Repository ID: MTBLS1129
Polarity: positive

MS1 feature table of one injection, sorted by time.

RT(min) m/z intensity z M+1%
7.22 445.269 3.8e4 1 20
7.22 477.310 1.5e4 2 49
7.22 751.392 1.2e4 1 40
7.22 253.652 1.1e4 - -
7.22 259.170 9.9e3 - -
7.22 244.654 7.6e3 - -
7.23 466.828 1.1e5 1 50
7.23 294.315 1.1e5 1 18
7.23 485.301 8.8e4 2 48
7.23 504.280 7.9e4 1 19
7.23 461.234 6.3e4 1 19
7.23 312.325 2.8e4 1 19
7.23 448.318 2.6e4 - -
7.23 969.593 2.5e4 1 48
7.23 488.538 2.5e4 - -
7.23 931.646 1.7e4 1 47
7.23 392.291 1.7e4 1 21
7.23 484.249 1.4e4 - -
7.23 477.315 1.4e4 2 52
7.23 469.116 8.1e3 - -
7.23 261.646 7.9e3 - -
7.23 953.623 7.8e3 1 58
7.24 522.249 2.5e4 1 27
7.24 337.274 8.0e3 - -
7.24 534.300 7.4e3 - -
7.25 508.605 3.9e4 - -
7.25 273.667 2.0e4 - -
7.25 506.323 1.1e4 2 51
7.25 507.333 7.7e3 2 47
7.25 441.781 1.6e4 2 51
7.26 379.284 1.0e5 1 20
7.26 209.119 2.8e4 2 26
7.26 287.236 1.8e4 - -
7.26 274.673 1.6e4 - -
7.26 510.622 1.0e4 - -
7.26 463.240 9.4e3 - -
7.26 361.272 8.2e3 - -
7.26 401.266 4.7e4 1 21
7.27 104.106 2.5e4 1 6
7.27 341.304 1.8e4 1 24
7.27 282.638 1.1e4 - -
7.27 485.112 1.1e4 1 42
7.27 564.262 8.8e3 - -
7.28 526.314 1.1e5 1 21
7.28 548.295 2.6e4 1 22
7.28 282.635 1.1e4 - -
7.28 417.237 8.6e3 - -
7.29 538.386 2.1e4 1 22
7.30 560.370 9.3e3 1 26
7.30 577.413 1.2e4 - -
7.30 751.410 9.4e3 - -
7.30 478.328 8.8e3 1 23
7.32 514.326 2.7e4 1 24
7.33 534.389 1.0e4 1 22
7.33 548.406 9.6e3 - -
7.33 708.488 9.4e3 - -
7.33 263.237 2.9e4 - -
7.33 337.273 2.2e4 1 20
7.33 377.265 2.0e4 1 20
7.33 439.228 1.7e4 - -
7.33 355.282 1.3e4 1 27
7.33 245.224 1.3e4 - -
7.34 536.406 1.8e4 - -
7.35 279.233 3.2e4 1 18
7.36 91.504 9.6e3 - -
7.37 326.305 1.8e4 1 21
7.37 344.261 1.0e4 1 22
7.38 184.984 7.4e3 - -
7.39 140.998 1.2e4 - -
7.39 99.512 8.1e3 - -
7.40 361.233 1.2e4 - -
7.41 735.417 5.2e4 1 38
7.41 496.339 8.6e3 - -
7.42 514.325 3.2e4 1 24
7.43 538.386 5.0e4 1 23
7.44 534.389 1.0e4 1 29
7.44 381.297 9.4e3 - -
7.46 560.369 3.2e4 1 27
7.46 754.531 2.5e4 1 37
7.46 536.405 1.8e4 - -
7.46 717.415 1.6e4 1 43
7.46 329.577 7.4e4 - -
7.46 293.226 5.4e4 1 21
7.46 330.579 2.9e4 - -
7.46 768.579 2.6e4 1 34
7.46 383.166 2.3e4 1 22
7.46 558.387 1.7e4 1 37
7.46 215.179 1.6e4 1 21
7.46 269.227 1.6e4 1 20
7.46 782.851 1.4e4 - -
7.46 546.485 1.4e4 1 39
7.46 766.569 1.4e4 1 40
7.46 115.053 1.3e4 - -
7.46 128.061 1.3e4 - -
7.46 735.387 1.3e4 1 51
7.46 778.535 1.1e4 1 39
7.46 245.154 1.1e4 - -
7.46 283.206 1.1e4 - -
7.46 798.537 1.0e4 - -
7.46 850.550 9.5e3 1 38
7.46 233.152 9.4e3 - -
7.46 723.430 8.8e3 - -
7.46 131.085 8.4e3 - -
7.46 666.477 8.4e3 1 37
7.46 725.830 8.3e3 - -
7.46 161.131 7.5e3 - -
7.47 810.596 8.5e4 - -
7.47 351.217 6.0e4 1 28
7.47 806.564 4.7e4 1 38
7.47 832.579 4.2e4 1 38
7.47 756.549 4.2e4 1 33
7.47 752.521 2.7e4 1 35
7.47 518.359 2.6e4 1 30
7.47 754.538 2.6e4 1 34
7.47 259.170 1.8e4 - -
7.47 804.548 1.6e4 1 28
7.47 269.224 1.6e4 1 21
7.47 247.167 1.3e4 - -
7.47 700.488 1.1e4 1 37
7.47 485.360 1.0e4 1 23
7.47 287.201 9.9e3 - -
7.47 175.148 9.5e3 - -
7.47 794.594 8.4e3 - -
7.47 742.534 8.3e3 1 36
7.47 207.137 7.7e3 - -
7.47 502.326 1.2e4 1 24
7.47 614.449 1.1e4 1 36
7.47 273.183 9.9e3 - -
7.47 389.178 9.6e3 1 22
7.48 480.346 6.7e4 1 21
7.48 584.403 1.6e4 1 28
7.48 730.532 9.7e3 - -
7.49 562.421 2.6e4 1 29
7.49 491.274 9.6e3 - -
7.50 199.187 8.2e3 - -
7.51 173.132 1.3e4 - -
7.51 280.096 8.8e3 - -
7.52 214.089 3.9e4 - -
7.52 90.507 2.4e4 - -
7.52 343.286 2.0e4 - -
7.52 256.263 1.4e4 1 20
7.53 403.282 1.4e4 1 20
7.54 381.298 2.9e4 1 20
7.54 289.250 7.5e3 - -
7.54 237.222 2.9e4 - -
7.54 219.210 9.3e3 - -
7.56 377.185 1.9e4 2 42
7.56 753.359 9.9e3 1 48
7.56 360.209 8.4e3 2 49
7.56 368.198 3.1e4 2 45
7.56 714.737 2.7e4 - -
7.56 473.416 2.7e4 - -
7.56 159.076 2.1e4 - -
7.56 735.670 1.5e4 - -
7.56 325.139 1.0e4 - -
7.56 378.184 1.0e4 - -
7.56 529.253 7.9e3 - -
7.57 455.181 3.9e4 1 22
7.57 804.399 1.3e4 1 41
7.57 703.843 1.1e4 - -
7.57 720.042 1.1e5 1 55
7.57 414.299 9.0e4 1 23
7.58 563.264 3.1e4 1 38
7.58 603.532 1.5e4 - -
7.58 469.362 8.7e3 - -
7.58 703.446 8.2e3 - -
7.58 757.374 7.6e3 1 44
7.58 259.170 5.4e4 - -
7.58 717.679 3.8e4 - -
7.58 327.217 3.8e4 1 30
7.58 185.132 1.6e4 - -
7.58 171.116 1.6e4 - -
7.58 627.533 1.4e4 1 43
7.58 566.452 1.4e4 1 32
7.58 633.519 9.2e3 1 36
7.58 141.067 8.6e3 - -
7.58 117.069 8.0e3 - -
7.58 133.100 7.7e3 - -
7.59 221.154 1.3e5 1 13
7.59 235.169 6.7e4 1 16
7.59 306.569 5.2e4 - -
7.59 733.381 3.9e4 1 41
7.59 207.138 3.6e4 1 14
7.59 118.064 3.4e4 - -
7.59 465.233 2.7e4 - -
7.59 217.158 2.3e4 - -
7.59 128.062 2.0e4 - -
7.59 115.054 1.9e4 - -
7.59 203.179 1.9e4 1 16
7.59 223.170 1.6e4 - -
7.59 249.185 1.6e4 - -
7.59 131.085 1.6e4 - -
7.59 199.147 1.3e4 - -
7.59 189.126 1.1e4 - -
7.59 191.179 1.1e4 - -
7.59 175.147 1.1e4 - -
7.59 161.133 1.0e4 - -
7.59 121.100 9.9e3 - -
7.59 129.070 9.6e3 - -
7.59 145.100 9.2e3 - -
7.59 105.069 9.1e3 - -
7.59 193.122 8.7e3 - -
7.59 119.084 8.2e3 - -
7.59 307.669 7.9e3 - -
7.59 243.210 7.9e3 - -
7.59 806.564 9.9e4 1 37
7.59 756.550 8.8e4 1 31
7.59 832.578 8.5e4 1 40
7.59 754.533 5.3e4 1 30
7.59 768.577 4.3e4 1 31
7.59 804.549 3.1e4 1 38
7.59 359.165 2.9e4 1 18
7.59 465.237 2.6e4 - -
7.59 766.570 2.5e4 1 33
7.59 614.449 2.4e4 1 32
7.59 245.224 2.0e4 - -
7.59 687.388 1.8e4 1 40
7.59 669.416 1.7e4 1 38
7.59 223.167 1.7e4 - -
7.59 666.481 1.5e4 - -
7.59 177.164 1.2e4 1 18
7.59 577.519 1.2e4 1 42
7.59 209.153 1.1e4 - -
7.59 135.116 1.1e4 - -
7.59 609.487 1.1e4 1 45
7.59 828.551 1.1e4 1 39
7.59 346.273 1.1e4 - -
7.59 723.495 1.0e4 - -
7.59 796.591 1.0e4 - -
7.59 365.160 1.0e4 - -
7.59 91.054 9.8e3 - -
7.59 147.116 9.8e3 - -
7.59 151.147 8.3e3 - -
7.59 546.356 7.6e3 - -
7.59 163.148 7.5e3 - -
7.59 167.106 7.5e3 - -
7.60 752.524 5.3e4 - -
7.60 782.851 2.9e4 - -
7.60 700.489 2.3e4 1 33
7.60 778.535 2.3e4 1 36
7.60 605.549 1.7e4 1 38
7.60 816.583 9.8e3 1 33
7.60 506.494 8.9e3 1 34
7.60 480.346 1.1e5 1 22
7.60 732.551 2.2e4 - -
7.60 502.326 1.8e4 1 24
7.60 725.830 1.5e4 - -
7.60 790.558 1.2e4 - -
7.60 675.432 9.5e3 1 45
7.60 772.613 8.0e3 1 31
7.61 788.613 5.2e4 - -
7.61 734.567 3.3e4 - -
7.61 850.551 2.2e4 1 38
7.61 706.588 1.8e4 1 20
7.61 522.389 8.0e3 - -
7.61 282.281 4.0e4 1 18
7.61 592.468 2.2e4 1 33
7.61 313.273 1.5e4 - -
7.61 428.315 8.8e3 1 34
7.62 368.425 4.7e4 1 25
7.62 425.287 4.5e4 1 18
7.62 282.277 3.9e4 1 19
7.62 544.375 1.6e4 1 29
7.62 708.487 9.8e3 - -
7.63 577.414 1.0e4 - -
7.66 387.182 2.3e4 1 23
7.66 369.209 1.6e4 - -
7.67 375.225 3.5e4 1 17
7.68 343.286 2.4e4 2 47
7.68 506.358 1.8e4 1 24
7.68 319.193 3.5e4 1 19
7.68 583.323 2.6e4 - -
7.68 341.303 2.5e4 1 21
7.68 789.621 1.9e4 - -
7.68 207.173 1.1e4 - -
7.68 610.417 1.0e4 1 26
7.68 729.583 8.6e3 - -
7.68 750.534 8.3e3 1 49
7.69 768.578 6.7e4 1 31
7.69 403.282 5.9e4 1 20
7.69 281.247 5.9e4 - -
7.69 614.450 3.0e4 1 32
7.69 443.251 2.4e4 - -
7.69 546.485 2.4e4 1 41
7.69 184.073 2.4e4 - -
7.69 588.435 2.4e4 1 31
7.69 730.536 2.3e4 - -
7.69 175.148 2.0e4 1 11
7.69 161.132 1.8e4 - -
7.69 565.313 1.6e4 - -
7.69 792.581 1.5e4 - -
7.69 371.259 1.5e4 - -
7.69 425.266 1.4e4 1 22
7.69 147.116 1.3e4 - -
7.69 221.227 1.2e4 - -
7.69 263.530 1.2e4 - -
7.69 149.132 1.2e4 - -
7.69 760.867 1.1e4 - -
7.69 133.100 1.1e4 - -
7.69 344.240 1.1e4 1 33
7.69 543.477 1.0e4 1 42
7.69 360.221 9.1e3 - -
7.69 105.069 8.2e3 - -
7.69 437.195 8.0e3 - -
7.69 119.084 7.9e3 - -
7.69 752.521 8.6e4 1 34
7.69 754.533 8.5e4 1 32
7.69 705.583 7.2e4 - -
7.69 782.851 6.4e4 1 7
7.69 804.549 5.2e4 1 36
7.69 465.234 4.4e4 1 21
7.69 725.830 4.4e4 1 8
7.69 778.535 4.0e4 1 38
7.69 700.488 3.4e4 1 37
7.69 335.165 2.8e4 1 19
7.69 666.482 2.5e4 1 34
7.69 794.590 2.4e4 - -
7.69 724.518 2.3e4 - -
7.69 742.534 2.1e4 1 33
7.69 746.595 2.1e4 1 42
7.69 189.163 1.7e4 1 14
7.69 796.589 1.5e4 - -
7.69 744.594 1.4e4 1 50
7.69 707.373 1.4e4 - -
7.69 193.158 1.3e4 - -
7.69 836.609 1.3e4 1 34
7.69 678.504 1.3e4 1 34
7.69 163.147 1.2e4 - -
7.69 179.141 1.2e4 - -
7.69 518.318 1.1e4 1 27
7.69 461.197 1.1e4 1 20
7.69 818.597 9.7e3 1 32
7.69 546.354 9.3e3 1 26
7.69 735.587 8.6e3 - -
7.69 341.162 8.0e3 - -
7.70 325.211 4.6e4 1 18
7.70 766.568 4.2e4 1 35
7.70 850.551 3.8e4 1 39
7.70 828.549 2.0e4 1 34
7.70 793.551 1.3e4 - -
7.70 701.489 1.2e4 - -
7.70 830.561 1.1e4 1 19
7.70 135.116 8.0e3 - -
7.70 858.593 8.0e3 1 48
7.70 808.871 7.9e3 - -
7.70 723.494 1.8e4 - -
7.70 361.236 1.6e4 - -
7.70 339.289 1.5e4 1 23
7.70 816.582 1.5e4 - -
7.70 393.198 1.4e4 1 22
7.70 790.560 1.4e4 1 37
7.70 876.567 1.3e4 1 39
7.70 639.390 1.0e4 1 44
7.70 624.318 1.0e4 - -
7.71 848.541 1.2e4 1 37
7.71 740.554 1.1e4 - -
7.72 626.419 1.9e4 - -
7.72 631.380 1.3e4 1 29
7.73 623.315 4.0e4 - -
7.73 537.339 2.5e4 - -
7.73 645.297 7.9e3 - -
7.74 313.274 7.8e4 1 17
7.74 427.357 4.0e4 1 25
7.74 185.117 7.5e3 - -
7.74 494.316 7.4e3 - -
7.75 416.316 2.3e4 1 26
7.76 234.040 9.5e3 - -
7.79 510.355 3.1e4 1 24
7.80 282.219 5.0e4 1 20
7.81 552.401 5.6e4 1 24
7.81 574.384 3.0e4 1 27
7.81 331.262 4.1e4 1 21
7.81 533.386 1.2e4 - -
7.81 387.181 9.0e3 1 25
7.82 512.502 2.4e4 1 35
7.82 375.227 2.2e4 1 21
7.82 757.555 8.6e3 - -
7.82 665.463 7.4e3 - -
7.83 339.288 2.0e4 1 21
7.83 357.297 1.4e4 - -
7.83 379.283 9.7e3 - -
7.83 265.253 8.9e3 1 20
7.83 536.370 7.1e4 - -
7.84 558.352 3.1e4 - -
7.85 578.417 3.4e4 1 25
7.85 289.250 2.2e4 1 23
7.85 345.209 1.3e4 - -
7.85 363.182 7.2e4 1 19
7.85 600.398 2.7e4 1 24
7.85 351.226 2.4e4 1 18
7.85 782.851 1.4e4 - -
7.85 579.419 8.5e3 - -
7.87 198.185 8.1e4 - -
7.87 371.101 9.3e3 1 32
7.87 355.068 7.8e3 1 35
7.88 91.505 1.5e4 - -
7.88 559.130 1.3e4 1 47
7.90 90.507 3.8e4 - -
7.90 141.984 3.2e4 - -
7.90 708.488 1.1e4 - -
